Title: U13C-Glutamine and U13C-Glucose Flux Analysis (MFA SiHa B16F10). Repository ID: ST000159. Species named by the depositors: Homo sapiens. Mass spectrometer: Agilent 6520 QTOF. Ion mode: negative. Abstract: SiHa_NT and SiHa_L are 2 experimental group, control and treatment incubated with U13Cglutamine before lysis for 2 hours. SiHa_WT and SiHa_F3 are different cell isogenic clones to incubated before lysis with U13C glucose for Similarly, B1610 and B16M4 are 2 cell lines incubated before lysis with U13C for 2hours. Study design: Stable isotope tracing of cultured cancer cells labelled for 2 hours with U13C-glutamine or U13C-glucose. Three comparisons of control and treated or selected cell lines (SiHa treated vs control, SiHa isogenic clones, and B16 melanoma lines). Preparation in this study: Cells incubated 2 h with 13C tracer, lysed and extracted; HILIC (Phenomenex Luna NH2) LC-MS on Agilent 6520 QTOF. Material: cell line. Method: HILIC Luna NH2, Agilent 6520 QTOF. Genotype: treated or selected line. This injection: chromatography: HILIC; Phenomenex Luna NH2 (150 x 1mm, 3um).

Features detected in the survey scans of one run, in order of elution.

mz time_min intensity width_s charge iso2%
374.852 20.81 9.5e2 13 - -
273.883 20.82 2.7e3 77 - -
191.020 20.82 1.3e3 44 - -
330.846 20.82 9.3e2 13 - -
208.071 20.86 1.1e3 41 - -
204.912 20.86 9.3e2 17 - -
270.930 20.87 2.0e3 43 - -
212.912 20.87 1.9e3 13 - -
220.886 20.89 1.2e3 26 - -
432.264 20.91 1.3e3 87 - -
177.039 20.92 1.3e3 23 - -
311.093 20.92 1.0e3 13 - -
288.910 20.94 1.9e3 65 - -
447.274 20.94 1.6e3 58 - -
186.975 20.96 1.9e3 11 - -
413.871 20.96 1.5e3 15 - -
431.834 20.96 1.1e3 52 - -
255.231 20.99 1.2e3 12 - -
193.051 20.99 9.8e2 6 - -
214.914 21.01 2.9e3 46 - -
374.857 21.01 1.4e3 56 1 -
188.904 21.01 1.1e3 58 - -
249.016 21.01 9.8e2 9 - -
439.876 21.02 1.6e3 48 - -
330.849 21.02 9.4e2 9 - -
248.973 21.06 1.3e3 13 - -
519.853 21.09 1.2e3 9 - -
204.912 21.09 1.1e3 15 - -
966.004 21.12 2.9e3 19 - -
276.882 21.12 1.0e3 18 - -
691.978 21.12 9.3e2 10 - -
307.080 21.14 2.7e3 190 - -
416.269 21.14 1.3e3 141 - -
390.253 21.14 9.9e2 105 - -
459.304 21.14 9.9e2 31 - -
196.992 21.16 1.1e3 49 - -
176.924 21.21 2.9e3 27 - -
233.047 21.21 1.6e3 26 - -
311.091 21.21 1.1e3 39 - -
255.231 21.22 1.1e3 8 - -
314.875 21.22 1.1e3 11 - -
255.234 21.24 1.0e3 111 - -
134.934 21.24 9.3e2 20 - -
311.901 21.26 2.6e3 39 - -
413.873 21.26 1.9e3 7 - -
198.954 21.26 9.3e2 9 - -
176.979 21.27 1.8e3 67 - -
310.093 21.27 1.2e3 5 - -
195.030 21.29 1.9e3 8 - -
254.959 21.29 1.5e3 23 - -
192.068 21.31 1.0e3 17 - -
413.854 21.32 1.9e3 8 - -
254.905 21.32 1.6e3 9 - -
491.801 21.34 1.3e3 47 - -
150.942 21.36 1.4e3 27 - -
364.888 21.36 1.3e3 15 - -
478.834 21.41 9.4e2 21 - -
212.916 21.42 1.9e3 4 - -
254.956 21.42 1.1e3 7 - -
439.878 21.44 1.8e3 39 - -
233.044 21.44 1.3e3 10 - -
150.938 21.44 1.3e3 11 - -
399.860 21.46 1.4e3 17 - -
999.928 21.46 1.3e3 10 - -
157.123 21.46 1.2e3 107 - -
248.972 21.46 1.1e3 73 - -
364.885 21.46 9.4e2 8 - -
521.983 21.47 1.3e3 25 - -
138.938 21.49 2.6e3 58 - -
264.011 21.51 1.3e3 15 - -
264.008 21.52 1.3e3 45 - -
595.782 21.52 1.3e3 53 - -
374.853 21.52 1.2e3 15 - -
348.859 21.52 9.3e2 32 - -
413.874 21.54 2.4e3 13 - -
192.070 21.54 1.2e3 109 - -
492.799 21.54 9.6e2 70 - -
176.924 21.56 2.3e3 5 - -
413.824 21.56 2.3e3 8 - -
596.799 21.56 1.1e3 9 - -
168.966 21.56 9.8e2 8 - -
273.884 21.57 2.2e3 162 - -
983.000 21.57 1.4e3 39 - -
271.881 21.57 1.2e3 89 - -
285.098 21.57 1.1e3 5 - -
191.022 21.57 9.6e2 9 - -
514.946 21.59 9.7e2 142 - -
195.032 21.61 1.9e3 181 - -
455.835 21.61 1.8e3 36 - -
431.835 21.61 1.7e3 194 - -
233.043 21.62 1.6e3 20 - -
310.090 21.62 1.4e3 33 - -
551.817 21.62 1.1e3 10 - -
475.302 21.62 1.1e3 144 - -
413.861 21.64 2.5e3 4 - -
212.914 21.66 2.2e3 30 - -
550.768 21.66 1.4e3 102 - -
314.886 21.66 1.1e3 7 - -
193.052 21.66 1.1e3 13 - -
428.837 21.67 1.2e3 77 - -
254.958 21.69 1.4e3 24 - -
595.792 21.69 1.2e3 17 - -
295.889 21.69 1.1e3 51 - -
196.992 21.69 1.0e3 41 - -
157.123 21.69 9.5e2 19 - -
330.902 21.71 1.2e3 13 - -
491.805 21.71 9.8e2 16 - -
276.930 21.71 9.7e2 8 - -
285.047 21.72 1.4e3 23 - -
275.107 21.72 1.1e3 31 - -
198.954 21.72 1.0e3 33 - -
233.047 21.74 1.3e3 18 - -
191.019 21.74 1.3e3 20 - -
311.092 21.76 9.5e2 20 - -
348.857 21.77 9.8e2 18 - -
275.881 21.82 1.5e3 58 - -
264.008 21.82 1.1e3 21 - -
270.930 21.86 1.7e3 17 - -
492.800 21.91 1.4e3 80 - -
310.086 21.91 1.2e3 12 - -
622.818 21.91 9.4e2 17 - -
265.008 21.94 9.5e2 6 - -
285.045 21.97 1.2e3 16 - -
193.051 21.97 9.4e2 41 - -
477.836 22.01 2.4e3 10 - -
330.901 22.01 1.5e3 26 - -
295.888 22.01 9.4e2 35 - -
276.880 22.02 1.4e3 50 - -
314.878 22.02 1.1e3 6 - -
423.274 22.02 1.0e3 92 - -
516.798 22.06 1.1e3 15 - -
330.848 22.06 1.1e3 29 - -
317.895 22.06 1.0e3 9 - -
447.275 22.07 1.1e3 23 - -
270.929 22.09 1.6e3 10 - -
431.832 22.09 1.4e3 9 - -
275.109 22.11 1.2e3 10 - -
208.071 22.11 1.1e3 25 - -
285.100 22.11 9.7e2 8 - -
551.815 22.12 1.4e3 44 - -
276.930 22.12 1.0e3 25 - -
314.884 22.16 1.3e3 9 - -
516.804 22.17 1.3e3 12 - -
356.995 22.19 1.5e3 57 - -
310.091 22.19 1.0e3 18 - -
312.986 22.21 1.4e3 58 - -
317.889 22.21 1.3e3 17 - -
348.862 22.21 9.4e2 19 - -
254.956 22.24 1.1e3 9 - -
681.793 22.24 1.0e3 31 - -
595.796 22.26 1.4e3 5 - -
191.021 22.26 9.8e2 21 - -
596.810 22.27 2.1e3 53 1 -
175.957 22.27 1.0e3 9 - -
285.096 22.29 1.1e3 30 - -
340.895 22.31 9.6e2 55 - -
254.958 22.32 1.6e3 41 - -
597.807 22.32 1.1e3 14 - -
356.993 22.34 1.3e3 16 - -
838.746 22.34 9.9e2 21 - -
473.289 22.34 9.5e2 65 - -
176.925 22.36 2.9e3 88 - -
134.972 22.36 1.9e3 229 - -
275.105 22.37 1.3e3 49 - -
177.042 22.37 1.1e3 7 - -
595.792 22.39 1.7e3 25 - -
699.788 22.39 1.0e3 22 - -
196.995 22.39 9.8e2 13 - -
350.861 22.41 2.7e3 57 - -
233.045 22.41 1.5e3 9 - -
374.858 22.41 1.5e3 11 - -
320.886 22.41 9.4e2 54 - -
983.000 22.42 1.3e3 92 - -
491.801 22.42 1.2e3 30 - -
340.897 22.42 9.6e2 12 - -
276.928 22.42 9.5e2 6 - -
759.767 22.44 1.1e3 20 - -
212.916 22.47 1.6e3 51 - -
295.889 22.47 1.1e3 25 - -
310.092 22.47 1.0e3 8 - -
310.087 22.49 1.2e3 19 - -
332.883 22.52 1.2e3 17 - -
447.273 22.52 1.0e3 39 - -
286.912 22.56 1.6e3 31 - -
157.123 22.56 9.9e2 57 - -
319.888 22.57 1.5e3 26 - -
233.045 22.57 1.4e3 7 - -
317.891 22.57 1.3e3 33 - -
596.810 22.59 2.3e3 7 1 -
208.932 22.59 1.6e3 11 - -
698.757 22.59 1.0e3 52 - -
176.976 22.61 1.4e3 13 - -
192.068 22.61 1.0e3 12 - -
417.873 22.61 9.9e2 61 - -
499.842 22.62 2.7e3 58 - -
276.925 22.62 9.9e2 26 - -
252.920 22.62 9.8e2 18 - -
270.929 22.64 1.4e3 25 - -
177.036 22.64 1.3e3 6 - -
699.792 22.64 1.0e3 12 - -
614.782 22.64 9.5e2 23 - -
314.878 22.66 1.4e3 7 - -
550.765 22.66 1.4e3 8 - -
434.971 22.66 1.2e3 79 - -
381.905 22.66 9.8e2 19 - -
276.881 22.67 1.6e3 47 - -
168.963 22.67 1.2e3 91 - -
193.054 22.67 1.0e3 28 - -
330.996 22.67 9.5e2 30 - -
176.979 22.71 1.6e3 64 - -
593.779 22.72 1.1e3 128 - -
598.820 22.72 9.7e2 30 - -
554.816 22.74 1.7e3 97 - -
264.008 22.74 1.3e3 52 - -
330.848 22.76 1.6e3 67 - -
356.994 22.76 1.3e3 41 - -
708.775 22.76 9.5e2 70 - -
683.789 22.77 1.4e3 50 - -
195.034 22.79 1.3e3 8 - -
330.900 22.79 1.3e3 18 - -
356.848 22.79 1.1e3 72 - -
595.798 22.81 1.7e3 31 - -
838.745 22.81 1.0e3 34 - -
233.045 22.84 1.4e3 12 - -
447.278 22.84 1.0e3 8 - -
332.879 22.86 1.3e3 15 - -
275.106 22.86 1.3e3 83 - -
310.090 22.87 9.6e2 22 - -
1041.040 22.87 9.3e2 61 - -
295.889 22.89 1.1e3 35 - -
195.906 22.91 2.8e3 6 - -
254.956 22.91 1.6e3 18 - -
212.915 22.91 1.4e3 13 - -
613.780 22.91 9.5e2 16 - -
640.782 22.92 1.9e3 58 - -
376.857 22.97 1.2e3 51 - -
254.906 23.01 2.2e3 102 - -
350.866 23.02 2.0e3 17 - -
320.886 23.02 1.1e3 16 - -
521.847 23.04 1.5e3 57 - -
193.053 23.04 1.0e3 13 - -
502.837 23.06 2.1e3 191 1 24
492.805 23.06 9.6e2 9 - -
285.098 23.07 1.2e3 30 - -
596.816 23.09 2.9e3 44 - -
286.912 23.11 1.3e3 45 - -
544.846 23.11 1.2e3 57 - -
514.946 23.11 1.0e3 42 - -
191.020 23.11 9.5e2 17 - -
760.766 23.12 2.6e3 266 - -
186.973 23.16 2.8e3 145 - -
255.234 23.16 9.9e2 33 - -
374.855 23.17 1.6e3 78 - -
276.880 23.17 1.5e3 28 - -
438.888 23.17 9.8e2 24 - -
736.768 23.19 9.4e2 72 - -
196.905 23.21 2.9e3 7 - -
264.009 23.21 1.2e3 38 - -
254.956 23.24 1.6e3 32 - -
312.985 23.24 1.3e3 22 - -
400.865 23.24 1.3e3 11 - -
983.010 23.24 1.2e3 10 - -
212.919 23.24 1.2e3 11 - -
340.896 23.24 1.1e3 12 - -
559.808 23.26 1.4e3 142 - -
630.793 23.26 1.2e3 130 - -
702.795 23.26 1.1e3 43 - -
295.888 23.27 9.6e2 16 - -
655.794 23.29 2.2e3 85 - -
276.878 23.29 1.8e3 15 - -
538.807 23.29 1.2e3 80 - -
561.814 23.29 1.2e3 59 - -
275.881 23.31 1.7e3 83 - -
259.921 23.32 3.1e3 127 - -
314.879 23.32 1.6e3 8 - -
551.817 23.32 1.5e3 67 - -
516.822 23.32 1.2e3 10 - -
622.822 23.34 2.5e3 258 - -
621.824 23.34 1.6e3 209 - -
330.900 23.34 1.3e3 21 - -
198.956 23.34 1.1e3 9 - -
459.833 23.36 1.3e3 46 - -
193.054 23.36 1.0e3 25 - -
358.880 23.37 2.0e3 133 1 -
275.881 23.37 2.0e3 43 - -
413.857 23.39 3.2e3 9 - -
459.828 23.41 1.4e3 96 - -
150.938 23.41 1.3e3 65 - -
562.829 23.42 9.4e2 16 - -
350.861 23.44 2.6e3 32 - -
314.885 23.44 1.6e3 30 - -
276.926 23.46 1.3e3 16 - -
400.861 23.47 1.4e3 126 - -
544.844 23.47 1.3e3 9 - -
295.889 23.47 1.1e3 36 - -
208.071 23.49 1.3e3 14 - -
452.825 23.49 1.0e3 47 - -
691.973 23.51 1.0e3 13 - -
309.083 23.51 1.0e3 6 - -
319.890 23.52 1.1e3 20 - -
761.767 23.54 1.7e3 258 - -
674.798 23.54 1.0e3 17 - -
176.927 23.57 2.5e3 58 - -
623.822 23.57 1.2e3 81 - -
812.746 23.57 1.2e3 31 - -
320.886 23.57 1.2e3 34 - -
330.902 23.59 1.2e3 14 - -
310.089 23.59 1.1e3 46 - -
157.125 23.59 9.4e2 32 - -
684.787 23.61 1.2e3 143 - -
285.097 23.61 1.2e3 47 - -
561.818 23.61 1.1e3 14 - -
700.796 23.62 2.1e3 261 - -
270.931 23.62 1.2e3 13 - -
735.769 23.64 1.3e3 222 - -
614.783 23.64 1.0e3 21 - -
286.915 23.64 9.8e2 9 - -
655.793 23.69 2.3e3 22 - -
254.950 23.69 1.3e3 9 - -
864.738 23.71 1.2e3 82 - -
422.863 23.72 1.1e3 55 - -
212.920 23.72 9.7e2 6 - -
253.020 23.74 1.6e3 185 - -
762.765 23.74 1.3e3 141 - -
613.786 23.74 1.2e3 122 - -
726.788 23.76 1.1e3 120 - -
276.926 23.76 1.1e3 6 - -
691.974 23.77 2.1e3 6 - -
1030.011 23.77 1.4e3 5 - -
255.233 23.77 1.2e3 34 - -
141.016 23.77 1.1e3 9 - -
392.849 23.77 1.0e3 32 - -
982.998 23.79 2.7e3 5 - -
314.877 23.79 1.7e3 13 - -
604.812 23.79 1.2e3 87 - -
374.850 23.81 1.6e3 10 - -
551.809 23.81 1.3e3 7 - -
373.865 23.81 9.5e2 96 - -
254.955 23.82 1.4e3 19 - -
198.954 23.84 1.0e3 68 - -
623.822 23.86 1.4e3 57 - -
177.036 23.86 1.1e3 13 - -
350.858 23.87 2.2e3 16 - -
701.798 23.91 1.5e3 166 - -
276.880 23.91 1.4e3 26 - -
786.761 23.91 1.0e3 99 - -
438.881 23.91 1.0e3 21 - -
296.883 23.91 9.4e2 70 - -
804.767 23.92 1.2e3 167 - -
270.931 23.94 1.3e3 9 - -
614.784 23.94 1.2e3 83 - -
624.819 23.94 1.0e3 105 - -
501.839 23.96 3.1e3 274 - -
516.814 23.96 1.6e3 15 - -
762.769 23.96 1.2e3 14 - -
837.746 23.96 1.0e3 248 - -
350.865 23.97 2.1e3 8 - -
362.894 23.97 1.2e3 15 - -
212.914 23.97 1.1e3 25 - -
595.800 23.99 1.9e3 78 - -
759.769 23.99 1.7e3 247 - -
254.958 23.99 1.4e3 21 - -
376.856 23.99 9.9e2 32 - -
314.880 24.02 1.9e3 14 - -
699.795 24.02 1.4e3 105 - -
233.045 24.04 1.5e3 4 - -
538.804 24.06 1.1e3 56 - -
376.857 24.06 9.9e2 70 - -
593.777 24.07 1.0e3 46 - -
538.808 24.07 9.3e2 19 - -
400.861 24.09 1.6e3 81 - -
317.891 24.09 1.5e3 83 - -
350.908 24.11 1.2e3 36 - -
350.859 24.12 2.0e3 12 - -
330.848 24.12 1.2e3 9 - -
193.054 24.12 1.1e3 8 - -
286.912 24.12 1.0e3 55 - -
255.235 24.12 9.7e2 10 - -
330.998 24.12 9.7e2 52 - -
433.295 24.14 1.1e3 30 - -
543.847 24.14 1.0e3 37 - -
374.853 24.16 1.8e3 46 1 -
392.850 24.16 1.2e3 9 - -
452.825 24.17 9.4e2 31 - -
379.909 24.19 1.7e3 133 - -
381.905 24.19 1.3e3 123 - -
682.789 24.21 3.0e3 265 1 -
275.879 24.21 1.8e3 23 - -
702.796 24.21 1.1e3 82 - -
514.944 24.21 9.4e2 18 - -
544.845 24.22 1.3e3 54 - -
839.746 24.22 1.1e3 101 - -
176.917 24.24 2.1e3 6 - -
276.928 24.24 1.2e3 24 - -
428.837 24.24 9.8e2 39 - -
270.882 24.26 2.9e3 43 - -
350.865 24.26 1.8e3 12 - -
314.877 24.26 1.6e3 7 - -
812.750 24.26 1.0e3 30 - -
216.915 24.26 9.4e2 40 - -
